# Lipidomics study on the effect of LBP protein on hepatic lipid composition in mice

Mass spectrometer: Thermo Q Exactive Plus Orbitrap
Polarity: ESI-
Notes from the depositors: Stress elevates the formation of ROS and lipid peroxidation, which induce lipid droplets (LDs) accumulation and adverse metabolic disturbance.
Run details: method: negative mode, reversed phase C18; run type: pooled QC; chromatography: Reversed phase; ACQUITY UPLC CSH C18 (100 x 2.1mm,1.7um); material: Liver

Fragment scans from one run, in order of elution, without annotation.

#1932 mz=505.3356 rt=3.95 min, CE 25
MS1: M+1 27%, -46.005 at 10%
90.1087,4; 144.9082,5; 253.0584,5; 279.2329,6; 280.2363,6; 301.2267,11; 459.3276,9; 505.3355,100

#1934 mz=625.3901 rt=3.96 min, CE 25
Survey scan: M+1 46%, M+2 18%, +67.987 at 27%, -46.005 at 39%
277.1224,100; 301.2263,39; 319.2646,19; 489.8465,15

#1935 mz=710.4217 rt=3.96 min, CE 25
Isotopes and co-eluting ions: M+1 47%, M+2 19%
99.9247,14; 115.9199,12; 116.9275,12; 120.0921,5; 208.2419,6; 227.2175,8; 227.2393,10; 301.2181,11; 379.1578,22; 405.1730,100; 419.1514,10; 431.1946,11; 458.7349,5; 466.3052,8

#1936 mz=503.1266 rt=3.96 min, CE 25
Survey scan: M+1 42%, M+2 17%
251.0592,100; 281.0708,92; 435.2122,15; 471.1557,13

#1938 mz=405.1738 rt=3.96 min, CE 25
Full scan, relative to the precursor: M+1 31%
99.9247,44; 100.9324,3; 115.9197,32; 116.9275,30; 142.9431,2; 212.9856,2; 233.9979,2; 242.9956,2; 252.0089,4; 361.1847,2; 387.1639,9; 401.1418,5; 405.1737,100

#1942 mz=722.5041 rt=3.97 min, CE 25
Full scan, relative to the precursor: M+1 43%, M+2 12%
80.0760,1; 113.0459,1; 136.9917,1; 170.0948,1; 231.1175,1; 301.2216,1; 462.0232,1; 639.2003,1; 690.0610,1; 722.5035,100

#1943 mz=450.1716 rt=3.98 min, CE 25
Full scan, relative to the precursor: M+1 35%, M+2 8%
99.9247,85; 100.9322,12; 110.9495,12; 115.9196,100; 118.8988,22; 144.9227,37; 227.8815,24; 284.0444,13; 301.2382,17; 355.2122,12; 405.1760,60

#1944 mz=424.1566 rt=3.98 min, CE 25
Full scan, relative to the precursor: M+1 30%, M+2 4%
77.8898,10; 99.9246,93; 115.9196,94; 116.9274,27; 118.8984,52; 144.9231,38; 179.0345,11; 182.1390,10; 194.0828,11; 206.0502,11; 227.8226,28; 301.2259,25; 353.4303,12; 379.1576,100

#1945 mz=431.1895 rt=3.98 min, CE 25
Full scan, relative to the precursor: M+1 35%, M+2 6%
99.9246,54; 115.9196,26; 116.9275,38; 280.0391,3; 281.0486,5; 294.0558,5; 320.0710,3; 387.2011,2; 413.1796,4; 427.1587,13; 431.1895,100

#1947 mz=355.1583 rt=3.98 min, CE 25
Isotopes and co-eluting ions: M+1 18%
88.0393,4; 99.9247,6; 115.9197,5; 116.9273,20; 168.0462,2; 294.0226,2; 311.1673,3; 355.1580,100

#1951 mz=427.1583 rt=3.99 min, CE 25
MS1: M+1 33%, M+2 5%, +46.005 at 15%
96.0631,10; 99.9249,90; 100.9323,11; 115.9196,100; 116.9274,31; 197.2164,10; 210.9768,10; 226.8782,19; 255.2329,44; 276.7189,13; 301.2138,23; 409.1424,11; 427.1573,76

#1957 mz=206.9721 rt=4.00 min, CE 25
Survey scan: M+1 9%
118.9918,17; 121.0278,5; 161.0442,4; 162.9820,100; 163.1117,4; 206.9722,42

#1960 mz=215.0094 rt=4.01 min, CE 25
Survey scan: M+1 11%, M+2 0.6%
214.9705,1; 215.0092,100; 215.0482,1; 215.0584,1; 215.1271,1

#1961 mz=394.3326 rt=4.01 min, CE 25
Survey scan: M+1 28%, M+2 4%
130.0863,40; 226.9886,2; 350.3411,5; 394.3324,100

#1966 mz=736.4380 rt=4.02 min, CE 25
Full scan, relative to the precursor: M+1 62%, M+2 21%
99.9247,30; 110.9431,5; 115.9194,17; 116.9273,18; 169.0224,4; 301.2237,6; 387.1688,6; 401.1451,6; 405.1739,100; 419.1555,4; 427.1536,6; 431.1893,71; 445.1665,5

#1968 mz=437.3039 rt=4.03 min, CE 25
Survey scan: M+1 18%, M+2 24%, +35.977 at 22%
100.9912,22; 118.9440,25; 139.9610,23; 152.9953,33; 164.9268,42; 181.8229,26; 210.9343,25; 232.9149,31; 244.9711,25; 301.2205,29; 370.7680,28; 437.3077,100

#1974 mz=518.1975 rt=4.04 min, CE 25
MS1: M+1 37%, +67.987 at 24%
99.9251,91; 107.9340,49; 115.9200,100; 116.9274,62; 145.8641,43; 185.9728,46; 301.2085,53; 301.2418,56; 474.2079,57

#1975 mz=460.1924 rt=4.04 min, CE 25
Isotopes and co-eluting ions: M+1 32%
99.9243,100; 116.9276,64; 174.9556,47; 244.2711,46; 301.2216,99; 398.1888,49; 414.1866,45; 460.1935,51

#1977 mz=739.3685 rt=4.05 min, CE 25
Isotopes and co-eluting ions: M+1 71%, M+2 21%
108.8965,16; 115.9199,81; 158.9747,100; 301.2230,51

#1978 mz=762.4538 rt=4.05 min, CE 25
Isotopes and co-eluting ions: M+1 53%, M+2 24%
99.9246,24; 115.9195,12; 116.9274,13; 427.1596,8; 431.1895,100; 445.1679,8

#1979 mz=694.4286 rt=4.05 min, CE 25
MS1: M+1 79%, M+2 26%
99.9253,16; 115.9195,15; 168.2176,12; 226.9552,31; 255.2331,17; 301.2253,21; 305.2496,12; 362.1569,28; 414.1881,28; 588.0578,13; 694.4279,100

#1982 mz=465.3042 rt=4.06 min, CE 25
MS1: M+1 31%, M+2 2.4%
96.9590,5; 465.3040,100

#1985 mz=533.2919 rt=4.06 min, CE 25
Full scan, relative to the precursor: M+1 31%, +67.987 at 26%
301.2238,4; 465.3040,100; 533.2934,7

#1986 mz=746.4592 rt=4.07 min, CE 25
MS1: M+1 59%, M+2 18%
99.9247,19; 108.1111,6; 115.9192,10; 116.9274,7; 158.8501,5; 173.1689,6; 301.2070,10; 331.2648,11; 414.1874,76; 428.1687,6; 429.1725,7; 447.1836,23; 475.0035,5; 746.4590,100

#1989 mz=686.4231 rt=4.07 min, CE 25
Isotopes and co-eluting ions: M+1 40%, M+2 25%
99.9247,12; 115.9198,7; 116.9276,16; 281.0503,4; 301.2102,8; 355.1074,4; 355.1583,100; 427.1652,6; 431.1890,61

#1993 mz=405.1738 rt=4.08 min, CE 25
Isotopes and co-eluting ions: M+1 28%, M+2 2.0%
99.0855,2; 99.9247,41; 100.9322,3; 115.9197,32; 116.9275,29; 127.9563,3; 144.9023,2; 197.2185,3; 212.9855,3; 301.2172,8; 361.1839,2; 387.1641,10; 401.1391,4; 405.1737,100

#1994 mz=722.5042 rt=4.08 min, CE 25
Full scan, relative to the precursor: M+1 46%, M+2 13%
283.2637,1; 301.2139,1; 662.4415,1; 722.5032,100

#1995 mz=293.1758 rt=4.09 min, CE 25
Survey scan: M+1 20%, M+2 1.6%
193.1587,8; 220.1464,17; 221.1542,74; 236.1049,100; 249.1860,5; 293.1775,54

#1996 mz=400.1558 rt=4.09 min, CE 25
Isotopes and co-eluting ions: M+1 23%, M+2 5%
99.9247,71; 100.9323,10; 115.9196,65; 116.9274,14; 144.9225,33; 229.0899,4; 332.2674,12; 355.1576,100

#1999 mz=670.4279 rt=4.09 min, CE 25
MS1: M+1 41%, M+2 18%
75.8809,2; 99.9248,12; 174.9553,2; 255.2331,4; 301.2361,4; 331.2630,6; 338.1559,30; 371.1523,21; 378.1625,2; 414.1870,30; 428.1684,4; 582.4786,2; 639.0347,2; 670.4271,100

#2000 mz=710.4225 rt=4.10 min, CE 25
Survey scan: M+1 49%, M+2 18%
75.9255,13; 99.9246,15; 115.9199,13; 116.9273,17; 255.1181,13; 301.2275,37; 379.1578,100; 396.9826,12; 431.1881,73; 461.8704,12; 495.7448,15; 606.8649,14

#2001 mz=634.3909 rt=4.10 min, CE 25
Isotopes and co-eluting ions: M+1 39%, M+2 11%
161.8648,26; 171.1016,53; 279.0315,22; 301.2071,40; 301.2388,34; 355.1594,100; 379.1576,85; 594.8105,25

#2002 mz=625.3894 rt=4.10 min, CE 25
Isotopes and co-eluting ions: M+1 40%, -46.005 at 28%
130.4510,28; 277.1216,100; 301.2369,30

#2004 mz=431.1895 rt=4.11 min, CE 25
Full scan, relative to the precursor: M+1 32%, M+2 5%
99.9246,53; 100.9324,4; 115.9195,24; 116.9275,35; 280.0415,3; 281.0482,6; 294.0569,5; 302.0607,2; 320.0713,3; 399.1228,18; 413.1801,4; 427.1583,11; 431.1894,100

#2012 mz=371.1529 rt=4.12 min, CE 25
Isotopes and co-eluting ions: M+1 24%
83.0384,2; 115.9196,10; 197.2111,2; 283.2650,3; 301.2205,5; 325.2562,3; 339.1628,10; 371.1528,100

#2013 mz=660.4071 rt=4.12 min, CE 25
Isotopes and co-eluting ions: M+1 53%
110.9362,15; 115.9200,14; 116.9275,24; 174.9558,21; 301.2241,14; 304.9141,30; 355.1588,100; 405.1733,55; 524.2769,15

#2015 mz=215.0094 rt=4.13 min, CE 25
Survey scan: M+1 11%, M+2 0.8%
214.9596,1; 215.0092,100; 215.0480,1; 215.1279,1

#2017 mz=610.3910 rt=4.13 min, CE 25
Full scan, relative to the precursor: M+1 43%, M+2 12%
116.9275,10; 355.1580,100

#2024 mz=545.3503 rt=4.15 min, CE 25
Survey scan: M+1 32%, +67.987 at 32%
113.0233,22; 117.0356,5; 125.0232,4; 143.0331,5; 157.0310,13; 169.0301,9; 187.0405,17; 201.0572,21; 261.0791,14; 283.2640,53; 425.3081,11; 455.3177,13; 485.3290,24; 545.3508,100

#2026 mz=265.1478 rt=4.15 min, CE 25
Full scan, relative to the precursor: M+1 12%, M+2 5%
96.9590,5; 265.1476,100

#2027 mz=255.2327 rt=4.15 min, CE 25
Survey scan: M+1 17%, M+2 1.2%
186.9286,1; 255.2326,100

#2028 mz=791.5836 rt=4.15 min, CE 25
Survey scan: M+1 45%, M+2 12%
283.2641,100; 284.2675,5; 723.5970,27; 791.5842,8

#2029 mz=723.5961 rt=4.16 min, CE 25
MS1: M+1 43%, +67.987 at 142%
283.2640,100; 284.2676,5

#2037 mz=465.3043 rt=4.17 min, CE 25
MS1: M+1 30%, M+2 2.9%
96.9590,6; 465.3039,100

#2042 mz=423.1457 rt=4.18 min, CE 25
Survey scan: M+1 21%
95.0225,4; 116.9275,8; 144.9016,5; 301.1977,4; 301.2310,10; 355.1582,100

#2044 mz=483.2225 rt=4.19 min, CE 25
115.9906,9; 168.1797,7; 208.8620,8; 255.2323,25; 284.2672,11; 301.2322,15; 415.3091,42; 483.2239,100

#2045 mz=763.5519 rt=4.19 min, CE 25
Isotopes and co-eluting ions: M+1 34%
227.1829,6; 227.2051,9; 237.1097,5; 255.2330,24; 283.2640,100; 284.2668,8; 301.2112,9; 381.8997,4; 592.7722,4; 695.5670,43; 763.5501,6

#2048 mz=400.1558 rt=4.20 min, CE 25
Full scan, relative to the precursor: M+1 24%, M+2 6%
99.9247,59; 100.9327,6; 115.9197,69; 116.9274,13; 144.9226,29; 355.1581,100

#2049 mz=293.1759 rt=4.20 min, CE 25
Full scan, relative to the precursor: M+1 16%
193.1592,9; 220.1466,16; 221.1542,73; 236.1050,100; 249.1849,5; 293.1783,89

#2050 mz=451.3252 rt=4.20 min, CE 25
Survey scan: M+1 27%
178.9489,1; 179.8268,1; 210.1222,1; 283.2656,1; 301.2065,2; 451.3251,100

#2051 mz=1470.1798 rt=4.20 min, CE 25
283.2641,100; 284.2681,9; 723.5961,21; 1470.1831,10

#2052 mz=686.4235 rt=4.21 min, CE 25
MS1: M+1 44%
110.9338,9; 116.9275,13; 156.8326,7; 261.9220,6; 281.0487,7; 355.1581,100; 431.1899,58; 436.9616,7

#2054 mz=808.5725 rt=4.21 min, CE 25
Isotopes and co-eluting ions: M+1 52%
124.0658,5; 135.0879,6; 177.8374,6; 255.2346,9; 283.2643,100; 284.2682,30; 301.2115,13; 368.2414,9; 452.2783,8; 723.5970,13; 724.5983,13

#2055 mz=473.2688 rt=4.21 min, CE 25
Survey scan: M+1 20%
110.9423,2; 145.0069,3; 188.9978,19; 301.2289,5; 360.9039,2; 425.8275,2; 473.2697,100

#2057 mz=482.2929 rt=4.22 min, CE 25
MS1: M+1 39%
148.0425,12; 257.2397,7; 283.2636,18; 284.2678,18; 284.7444,7; 285.2707,38; 325.2278,6; 361.7105,5; 366.3006,7; 409.1364,6; 410.3165,8; 414.3040,100

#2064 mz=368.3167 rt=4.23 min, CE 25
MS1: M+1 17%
102.0549,25; 130.0861,17; 143.1001,2; 211.9830,2; 227.8122,5; 231.9309,3; 301.2222,4; 324.2985,3; 368.3196,100

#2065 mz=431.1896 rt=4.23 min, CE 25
99.9245,21; 115.9200,11; 116.9277,11; 158.9778,8; 160.8917,5; 226.9667,6; 301.2245,11; 399.1234,100; 427.1566,4; 431.1913,44

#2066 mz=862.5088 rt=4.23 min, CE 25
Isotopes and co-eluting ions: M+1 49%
207.7658,13; 229.8495,27; 271.7096,15; 283.2634,100; 301.2240,17; 311.2206,14; 347.3408,15; 480.3112,26

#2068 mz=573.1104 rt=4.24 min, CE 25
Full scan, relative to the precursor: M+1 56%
95.8966,14; 99.9247,17; 115.9190,15; 145.0968,17; 158.9779,25; 165.0261,14; 202.9280,100; 276.8477,14; 280.2858,15; 301.2294,18; 369.2126,39; 413.1700,20; 418.1225,16; 505.3327,18

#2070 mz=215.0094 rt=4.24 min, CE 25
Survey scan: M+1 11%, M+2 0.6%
214.9595,1; 215.0093,100; 215.1274,1
